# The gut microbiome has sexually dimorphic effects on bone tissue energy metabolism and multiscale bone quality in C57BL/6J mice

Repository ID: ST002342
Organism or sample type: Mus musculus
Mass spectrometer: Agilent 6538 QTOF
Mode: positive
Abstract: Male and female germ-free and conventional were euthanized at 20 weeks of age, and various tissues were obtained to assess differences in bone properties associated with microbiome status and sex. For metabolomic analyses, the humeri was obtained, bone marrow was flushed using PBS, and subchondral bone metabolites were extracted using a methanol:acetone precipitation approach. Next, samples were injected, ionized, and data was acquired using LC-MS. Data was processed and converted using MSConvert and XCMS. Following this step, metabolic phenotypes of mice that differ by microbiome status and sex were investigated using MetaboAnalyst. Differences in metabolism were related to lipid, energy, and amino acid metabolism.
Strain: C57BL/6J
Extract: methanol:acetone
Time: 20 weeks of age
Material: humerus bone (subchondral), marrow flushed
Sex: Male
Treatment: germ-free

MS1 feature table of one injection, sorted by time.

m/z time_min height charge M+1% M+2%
137.958 20.58 2.3e3 - - -
146.077 20.58 2.2e3 - - -
231.900 20.58 1.8e3 - - -
191.938 20.58 1.4e3 - - -
269.129 20.58 1.2e3 - - -
369.345 20.58 9.9e2 - - -
353.263 20.60 3.3e3 - - -
201.883 20.60 1.6e3 - - -
1259.942 20.60 1.6e3 - - -
126.124 20.60 1.4e3 - - -
158.972 20.62 3.2e3 - - -
109.099 20.62 1.6e3 - - -
173.076 20.62 1.1e3 - - -
156.887 20.64 2.0e3 - - -
198.909 20.64 1.6e3 - - -
126.997 20.64 9.9e2 - - -
156.957 20.67 1.8e3 - - -
177.950 20.67 1.2e3 - - -
161.981 20.67 1.2e3 - - -
193.928 20.69 3.4e3 - - -
130.982 20.69 2.8e3 - - -
250.174 20.69 1.6e3 - - -
231.905 20.69 1.6e3 - - -
277.210 20.69 9.6e2 - - -
137.962 20.71 2.8e3 - - -
285.276 20.71 2.7e3 - - -
149.905 20.73 1.9e3 - - -
114.914 20.73 1.3e3 - - -
193.991 20.76 2.3e3 - - -
102.951 20.76 2.1e3 - - -
142.945 20.76 1.9e3 - - -
226.901 20.76 1.6e3 - - -
174.874 20.76 1.2e3 - - -
116.951 20.76 1.1e3 - - -
130.922 20.78 3.5e3 - - -
193.972 20.78 1.9e3 - - -
100.074 20.78 1.8e3 - - -
110.974 20.78 1.8e3 - - -
125.091 20.78 1.5e3 - - -
112.987 20.78 1.4e3 - - -
289.119 20.78 1.1e3 - - -
216.120 20.78 9.5e2 - - -
134.940 20.80 2.6e3 - - -
121.968 20.80 1.3e3 - - -
204.884 20.80 1.2e3 - - -
178.024 20.83 1.5e3 - - -
425.210 20.85 1.4e3 - - -
1543.936 20.85 1.1e3 - - -
120.968 20.87 5.8e3 - - -
243.936 20.87 1.2e3 - - -
319.219 20.87 8.5e2 - - -
113.939 20.89 1.2e3 - - -
117.931 20.92 3.1e3 - - -
126.062 20.92 1.3e3 - - -
258.247 20.92 1.1e3 - - -
102.053 20.94 4.0e3 - - -
285.271 20.94 2.3e3 - - -
160.982 20.94 2.2e3 - - -
285.276 20.96 1.9e3 - - -
140.981 20.96 1.8e3 - - -
1521.954 20.96 1.2e3 - - -
215.083 20.96 1.1e3 - - -
158.972 20.98 2.6e3 - - -
204.889 20.98 1.5e3 - - -
150.933 20.98 1.4e3 - - -
128.065 20.98 9.3e2 - - -
413.261 21.01 3.3e3 - - -
120.952 21.01 1.7e3 - - -
123.027 21.01 1.2e3 - - -
164.916 21.01 1.2e3 - - -
236.851 21.01 1.1e3 - - -
114.955 21.03 3.9e3 - - -
126.961 21.03 2.0e3 - - -
139.002 21.03 2.0e3 - - -
110.056 21.03 1.7e3 - - -
240.958 21.03 1.6e3 - - -
110.067 21.03 1.2e3 - - -
269.129 21.05 1.6e3 - - -
102.127 21.05 1.5e3 - - -
220.875 21.05 1.1e3 - - -
130.998 21.08 3.6e3 - - -
133.008 21.08 1.2e3 - - -
231.905 21.08 1.2e3 - - -
137.962 21.10 2.6e3 - - -
220.932 21.10 2.6e3 - - -
161.977 21.10 2.2e3 - - -
130.982 21.10 2.2e3 - - -
191.938 21.10 1.5e3 - - -
153.000 21.10 1.5e3 - - -
288.918 21.10 1.2e3 - - -
136.057 21.12 4.0e3 - - -
149.042 21.12 2.5e3 - - -
111.940 21.12 1.8e3 - - -
267.113 21.12 1.4e3 - - -
173.076 21.12 1.3e3 - - -
245.127 21.12 1.2e3 - - -
148.906 21.14 2.0e3 - - -
295.188 21.14 1.1e3 - - -
193.923 21.17 2.6e3 - - -
198.909 21.17 1.4e3 - - -
